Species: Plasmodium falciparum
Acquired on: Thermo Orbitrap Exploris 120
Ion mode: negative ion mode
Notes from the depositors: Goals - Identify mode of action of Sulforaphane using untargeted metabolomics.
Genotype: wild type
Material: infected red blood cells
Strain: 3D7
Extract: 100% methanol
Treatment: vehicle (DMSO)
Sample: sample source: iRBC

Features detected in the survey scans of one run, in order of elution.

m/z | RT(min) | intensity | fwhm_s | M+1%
114.936 | 0.12 | 3.9e5 | 4 | -
114.936 | 0.24 | 2.9e5 | 4 | -
114.936 | 0.36 | 3.0e5 | 12 | -
185.075 | 0.50 | 2.3e5 | 168 | -
165.041 | 0.56 | 2.3e5 | 41 | -
114.936 | 0.65 | 2.9e5 | 15 | -
114.936 | 0.93 | 2.9e5 | 8 | -
93.020 | 0.93 | 7.3e4 | 17 | -
114.936 | 1.00 | 2.7e5 | 17 | -
93.020 | 1.02 | 7.2e4 | 5 | -
93.020 | 1.10 | 6.8e4 | 7 | -
94.981 | 1.17 | 4.6e5 | 16 | -
93.020 | 1.26 | 6.8e4 | 65 | -
94.981 | 1.46 | 5.6e5 | 20 | -
165.041 | 1.60 | 2.5e5 | 38 | -
114.936 | 1.61 | 2.4e5 | 7 | -
114.936 | 1.72 | 2.4e5 | 9 | -
94.981 | 1.83 | 6.3e5 | 21 | -
194.906 | 1.83 | 7.8e4 | 21 | -
116.929 | 1.89 | 3.7e5 | 42 | -
198.954 | 1.89 | 9.5e4 | 83 | -
114.936 | 1.90 | 2.5e5 | 9 | -
114.936 | 2.13 | 2.6e5 | 11 | -
76.970 | 2.23 | 8.1e4 | 64 | -
83.058 | 2.24 | 4.5e5 | 3 | -
85.949 | 2.24 | 3.6e5 | 3 | -
663.426 | 2.24 | 2.0e5 | 7 | 30
571.368 | 2.24 | 8.6e4 | 6 | -
732.523 | 2.24 | 6.9e4 | 18 | -
771.565 | 2.26 | 1.6e5 | 10 | -
677.443 | 2.26 | 1.4e5 | 7 | 39
691.458 | 2.26 | 9.5e4 | 9 | -
88.615 | 2.26 | 6.4e4 | 5 | -
820.523 | 2.29 | 1.9e5 | 12 | -
847.444 | 2.29 | 1.8e5 | 11 | -
773.487 | 2.29 | 1.1e5 | 7 | -
873.459 | 2.29 | 9.7e4 | 11 | 81
785.535 | 2.29 | 8.9e4 | 6 | -
309.170 | 2.29 | 8.4e4 | 10 | -
93.020 | 2.29 | 7.6e4 | 6 | -
871.443 | 2.29 | 7.4e4 | 5 | -
285.134 | 2.29 | 6.8e4 | 9 | -
332.174 | 2.29 | 6.8e4 | 7 | -
389.270 | 2.30 | 1.2e5 | 16 | -
731.487 | 2.30 | 1.0e5 | 8 | -
772.569 | 2.30 | 8.8e4 | 11 | -
514.334 | 2.32 | 6.9e5 | 13 | -
666.060 | 2.32 | 4.9e5 | 15 | 42
88.392 | 2.32 | 2.7e5 | 10 | -
85.837 | 2.32 | 2.5e5 | 11 | -
917.641 | 2.32 | 1.9e5 | 12 | 66
783.521 | 2.32 | 1.7e5 | 10 | -
88.616 | 2.32 | 1.3e5 | 8 | -
85.613 | 2.32 | 1.2e5 | 10 | -
727.529 | 2.32 | 1.1e5 | 11 | -
83.281 | 2.32 | 1.1e5 | 10 | -
88.503 | 2.32 | 1.1e5 | 9 | -
86.285 | 2.32 | 1.0e5 | 19 | -
765.472 | 2.32 | 1.0e5 | 6 | 59
817.504 | 2.32 | 1.0e5 | 12 | -
459.289 | 2.32 | 9.9e4 | 6 | -
741.472 | 2.32 | 9.0e4 | 8 | -
82.611 | 2.32 | 7.8e4 | 10 | -
222.158 | 2.32 | 7.0e4 | 7 | -
489.278 | 2.33 | 6.5e5 | 12 | 35
83.170 | 2.33 | 5.8e5 | 11 | -
85.725 | 2.33 | 5.6e5 | 8 | -
86.061 | 2.33 | 4.8e5 | 10 | -
82.834 | 2.33 | 4.8e5 | 10 | -
819.519 | 2.33 | 3.8e5 | 11 | -
85.501 | 2.33 | 3.3e5 | 11 | -
86.173 | 2.33 | 2.9e5 | 15 | -
561.489 | 2.33 | 2.2e5 | 11 | -
279.180 | 2.33 | 2.2e5 | 23 | -
82.946 | 2.33 | 1.8e5 | 11 | -
86.172 | 2.33 | 8.9e4 | 11 | -
848.446 | 2.33 | 8.3e4 | 7 | -
479.320 | 2.33 | 8.3e4 | 9 | -
85.277 | 2.33 | 8.2e4 | 9 | -
565.520 | 2.33 | 7.6e4 | 11 | -
325.156 | 2.33 | 6.7e4 | 16 | -
911.566 | 2.35 | 6.9e5 | 20 | -
473.283 | 2.35 | 6.2e5 | 13 | 34
909.551 | 2.35 | 3.5e5 | 11 | 39
791.488 | 2.35 | 2.2e5 | 12 | 75
757.503 | 2.35 | 2.1e5 | 13 | -
855.503 | 2.35 | 2.0e5 | 14 | -
881.519 | 2.35 | 1.5e5 | 12 | -
781.504 | 2.35 | 1.4e5 | 8 | -
295.182 | 2.35 | 1.1e5 | 11 | -
92.950 | 2.35 | 9.2e4 | 5 | -
780.483 | 2.36 | 2.5e5 | 15 | 39
319.231 | 2.36 | 1.7e5 | 28 | -
563.505 | 2.36 | 1.7e5 | 14 | 56
596.472 | 2.36 | 1.1e5 | 13 | -
847.535 | 2.36 | 1.1e5 | 12 | 60
460.297 | 2.36 | 1.1e5 | 11 | 73
87.169 | 2.36 | 6.9e4 | 7 | -
469.332 | 2.36 | 6.5e4 | 8 | -
342.135 | 2.36 | 6.3e4 | 19 | -
404.761 | 2.38 | 6.9e5 | 15 | 53
806.498 | 2.38 | 5.9e5 | 14 | 66
466.308 | 2.38 | 3.3e5 | 12 | 21
416.761 | 2.38 | 2.2e5 | 14 | -
417.769 | 2.38 | 2.0e5 | 11 | 55
92.838 | 2.38 | 1.7e5 | 13 | -
92.726 | 2.38 | 1.7e5 | 12 | -
395.244 | 2.38 | 1.5e5 | 11 | -
427.285 | 2.38 | 1.2e5 | 15 | -
89.836 | 2.38 | 1.2e5 | 12 | -
850.555 | 2.38 | 1.0e5 | 26 | -
493.336 | 2.38 | 9.8e4 | 10 | -
854.498 | 2.38 | 9.7e4 | 11 | -
95.729 | 2.38 | 8.9e4 | 13 | -
445.296 | 2.38 | 7.5e4 | 10 | -
857.519 | 2.39 | 6.4e5 | 14 | 46
90.060 | 2.39 | 5.3e5 | 15 | -
912.570 | 2.39 | 3.9e5 | 19 | 32
391.753 | 2.39 | 1.6e5 | 9 | -
756.483 | 2.39 | 1.4e5 | 15 | -
457.296 | 2.39 | 1.4e5 | 19 | -
882.523 | 2.39 | 1.2e5 | 12 | -
856.509 | 2.39 | 1.2e5 | 16 | -
367.224 | 2.39 | 1.1e5 | 27 | -
349.242 | 2.39 | 1.0e5 | 7 | -
157.087 | 2.39 | 9.8e4 | 18 | -
353.215 | 2.39 | 8.3e4 | 13 | -
758.498 | 2.41 | 6.6e5 | 15 | 35
887.565 | 2.41 | 4.4e5 | 26 | 50
832.514 | 2.41 | 3.6e5 | 14 | -
655.422 | 2.41 | 3.4e5 | 9 | 60
87.393 | 2.41 | 2.7e5 | 15 | -
831.503 | 2.41 | 2.4e5 | 15 | -
90.171 | 2.41 | 2.3e5 | 15 | -
455.280 | 2.41 | 2.3e5 | 12 | 40
721.482 | 2.41 | 2.2e5 | 15 | -
367.358 | 2.41 | 2.0e5 | 17 | -
87.505 | 2.41 | 1.1e5 | 12 | -
95.953 | 2.41 | 1.1e5 | 27 | -
84.502 | 2.41 | 1.0e5 | 12 | -
771.565 | 2.41 | 1.0e5 | 5 | -
471.275 | 2.41 | 9.8e4 | 10 | -
380.255 | 2.41 | 9.3e4 | 13 | -
390.745 | 2.41 | 8.5e4 | 7 | -
915.600 | 2.41 | 8.0e4 | 8 | -
125.899 | 2.41 | 8.0e4 | 18 | -
270.216 | 2.41 | 6.4e4 | 15 | -
671.466 | 2.42 | 5.3e5 | 21 | 39
699.498 | 2.42 | 4.5e5 | 35 | 47
392.761 | 2.42 | 4.4e5 | 13 | 51
697.482 | 2.42 | 3.0e5 | 17 | 45
697.291 | 2.42 | 2.7e5 | 10 | -
421.226 | 2.42 | 2.6e5 | 14 | -
403.753 | 2.42 | 2.3e5 | 9 | -
1017.705 | 2.42 | 2.1e5 | 13 | 62
830.498 | 2.42 | 1.9e5 | 11 | -
87.617 | 2.42 | 1.8e5 | 31 | -
849.550 | 2.42 | 1.7e5 | 25 | -
417.263 | 2.42 | 1.5e5 | 15 | -
725.513 | 2.42 | 1.4e5 | 8 | -
337.206 | 2.42 | 1.2e5 | 33 | -
1033.747 | 2.42 | 9.6e4 | 8 | -
395.390 | 2.42 | 9.1e4 | 11 | -
87.728 | 2.42 | 8.6e4 | 19 | -
641.573 | 2.42 | 8.5e4 | 13 | -
481.332 | 2.42 | 8.4e4 | 13 | -
428.208 | 2.42 | 7.5e4 | 8 | -
353.343 | 2.42 | 6.5e4 | 7 | -
695.466 | 2.44 | 2.9e5 | 20 | 41
353.200 | 2.44 | 2.6e5 | 15 | -
814.553 | 2.44 | 1.9e5 | 15 | -
669.451 | 2.44 | 7.5e4 | 5 | -
723.498 | 2.45 | 4.3e5 | 20 | 40
393.769 | 2.45 | 3.2e5 | 23 | -
327.180 | 2.45 | 2.1e5 | 28 | -
379.753 | 2.45 | 1.4e5 | 19 | -
405.767 | 2.45 | 1.2e5 | 17 | -
392.255 | 2.45 | 9.1e4 | 8 | -
1003.689 | 2.47 | 2.6e5 | 15 | 74
989.673 | 2.48 | 2.9e5 | 15 | 61
328.156 | 2.48 | 8.2e4 | 19 | -
976.661 | 2.48 | 7.9e4 | 8 | -
805.540 | 2.48 | 7.1e4 | 5 | -
717.485 | 2.50 | 5.1e5 | 14 | 40
317.139 | 2.50 | 3.5e5 | 26 | -
710.477 | 2.50 | 7.3e4 | 8 | -
396.218 | 2.51 | 2.3e5 | 31 | -
255.223 | 2.51 | 1.5e5 | 5 | -
522.489 | 2.51 | 1.3e5 | 15 | -
1035.763 | 2.51 | 1.1e5 | 5 | -
509.477 | 2.51 | 9.6e4 | 10 | -
397.227 | 2.51 | 8.1e4 | 19 | -
830.556 | 2.51 | 8.0e4 | 14 | -
309.175 | 2.53 | 3.5e5 | 12 | -
313.078 | 2.53 | 1.4e5 | 29 | -
1010.752 | 2.53 | 1.3e5 | 20 | -
984.735 | 2.53 | 1.2e5 | 7 | -
1007.733 | 2.53 | 9.7e4 | 22 | -
153.992 | 2.53 | 8.4e4 | 5 | -
281.258 | 2.53 | 8.0e4 | 7 | -
